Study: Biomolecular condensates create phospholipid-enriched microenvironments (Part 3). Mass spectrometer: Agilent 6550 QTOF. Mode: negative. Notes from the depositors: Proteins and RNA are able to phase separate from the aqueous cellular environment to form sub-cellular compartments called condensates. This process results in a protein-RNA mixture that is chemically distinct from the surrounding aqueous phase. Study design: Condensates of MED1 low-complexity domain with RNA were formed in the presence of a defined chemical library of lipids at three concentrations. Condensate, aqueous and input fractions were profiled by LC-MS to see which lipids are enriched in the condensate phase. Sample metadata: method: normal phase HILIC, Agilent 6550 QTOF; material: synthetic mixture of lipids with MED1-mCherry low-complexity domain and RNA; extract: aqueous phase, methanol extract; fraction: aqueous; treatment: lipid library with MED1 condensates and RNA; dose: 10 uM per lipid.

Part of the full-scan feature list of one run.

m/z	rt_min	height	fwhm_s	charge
296.065	2.01	6.8e4	18	-
431.221	2.01	5.6e4	47	-
273.060	2.06	1.5e5	19	-
242.176	2.08	2.1e5	37	1
330.919	2.08	1.2e5	22	1
159.031	2.10	6.2e4	19	-
278.153	2.11	8.7e4	37	-
168.982	2.11	6.0e4	24	-
275.053	2.11	5.8e4	19	-
691.397	2.13	7.2e4	43	1
279.040	2.13	5.3e4	19	-
241.107	2.15	5.0e4	29	-
137.998	2.16	1.7e5	15	-
343.995	2.20	5.7e5	57	1
315.042	2.20	1.9e5	45	-
140.976	2.33	4.7e4	46	-
388.189	2.38	7.6e4	33	-
242.045	2.38	5.6e4	16	-
344.163	2.38	5.6e4	60	-
352.213	2.38	5.6e4	35	-
276.015	2.38	4.9e4	6	-
602.418	2.39	5.1e4	6	-
574.387	2.41	1.0e5	7	1
384.021	2.49	1.1e6	6	1
129.014	2.49	9.5e4	22	-
388.014	2.49	8.3e4	6	-
127.017	2.51	2.7e5	21	-
277.192	2.53	7.1e4	4	-
276.137	2.54	1.2e5	5	1
34.968	2.56	4.1e5	27	-
36.965	2.56	2.0e5	26	-
260.142	2.56	7.8e4	4	-
293.181	2.56	5.1e4	8	1
311.154	2.58	3.9e5	5	1
365.221	2.67	6.7e4	7	1
572.168	2.67	5.8e4	10	-
95.976	2.69	6.6e4	11	-
154.018	2.69	5.6e4	12	-
511.182	2.69	4.8e4	17	1
497.168	2.71	7.8e5	16	1
184.008	2.71	1.9e5	11	-
483.151	2.73	2.0e5	16	1
110.976	2.73	6.4e4	29	-
92.928	2.74	1.6e5	66	-
80.965	2.74	1.2e5	27	-
94.925	2.74	1.2e5	66	-
152.003	2.76	1.7e5	11	-
210.044	2.76	5.4e4	10	-
447.135	2.77	4.7e5	11	1
315.041	2.77	2.5e5	136	1
335.047	2.77	2.1e5	10	1
449.149	2.77	1.5e5	11	1
287.085	2.77	9.6e4	11	-
184.995	2.79	5.1e6	9	1
343.995	2.79	9.0e5	21	1
133.087	2.79	3.9e5	11	1
166.985	2.79	3.3e5	10	-
121.033	2.79	2.0e5	9	-
226.049	2.79	1.7e5	9	-
192.052	2.79	1.7e5	9	-
571.165	2.79	1.7e5	11	-
91.040	2.79	1.6e5	11	-
555.220	2.79	1.6e5	4	-
217.042	2.79	1.3e5	9	1
94.981	2.79	9.8e4	9	-
519.149	2.79	9.7e4	11	-
105.002	2.79	9.2e4	9	-
124.992	2.79	8.6e4	10	-
75.045	2.79	7.6e4	11	-
469.135	2.79	6.8e4	15	-
228.045	2.79	6.5e4	9	-
173.056	2.79	6.4e4	9	-
721.502	2.79	6.3e4	9	1
199.048	2.79	6.2e4	7	-
103.022	2.79	6.1e4	9	-
342.005	2.79	6.0e4	8	-
293.176	2.79	5.9e4	54	-
571.288	2.79	5.6e4	8	-
182.980	2.79	5.3e4	9	-
305.098	2.79	5.2e4	9	-
163.025	2.79	5.1e4	10	-
263.113	2.79	4.9e4	10	-
286.969	2.81	2.2e5	4	1
205.072	2.81	2.2e5	22	-
739.224	2.81	1.5e5	5	-
403.065	2.81	8.2e4	6	-
335.098	2.81	6.8e4	7	-
427.031	2.81	6.1e4	15	-
370.999	2.81	5.9e4	3	-
399.056	2.81	5.8e4	5	-
290.098	2.81	5.2e4	9	-
863.255	2.81	5.2e4	4	-
277.057	2.82	4.9e5	26	1
138.985	2.82	2.3e5	6	-
188.982	2.82	1.9e5	6	-
220.988	2.82	1.4e5	5	-
230.965	2.82	1.3e5	4	-
238.980	2.82	8.0e4	5	-
252.996	2.82	7.2e4	5	-
270.986	2.82	6.7e4	5	-
